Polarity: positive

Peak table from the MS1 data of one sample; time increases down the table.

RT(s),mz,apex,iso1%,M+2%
138,588.568,4.5e3,78,-
138,561.566,4.2e3,82,-
138,142.976,2.2e4,-,-
138,330.201,1.4e4,19,-
138,375.186,1.2e4,23,-
138,571.308,7.4e3,-,-
138,543.806,6.2e3,71,-
138,477.589,5.9e3,-,-
138,561.814,5.6e3,-,-
138,588.817,5.4e3,-,-
138,570.808,5.0e3,-,-
138,347.691,4.4e3,-,-
139,393.205,7.0e3,35,-
139,272.936,6.3e3,-,-
139,569.070,6.1e3,-,-
139,428.228,5.1e3,62,-
139,568.746,5.0e3,-,-
139,641.831,4.2e3,-,-
139,349.204,1.8e4,23,12
139,474.152,1.1e4,-,-
139,551.563,8.7e3,36,-
139,569.320,7.4e3,-,-
139,239.966,5.5e3,-,-
139,734.740,4.3e3,117,-
139,551.311,6.5e3,75,-
140,243.184,2.8e4,28,-
140,289.049,2.2e4,16,-
140,142.065,1.8e4,-,-
140,284.071,6.8e3,-,-
140,434.576,5.5e3,63,-
140,143.074,3.3e4,-,-
140,188.318,3.2e4,-,-
140,117.058,3.0e4,-,-
140,132.081,2.9e4,11,-
140,115.055,2.8e4,-,-
140,227.081,1.8e4,-,-
140,130.065,1.7e4,13,-
140,498.064,1.3e4,-,-
140,306.039,9.3e3,-,-
140,243.044,9.1e3,-,-
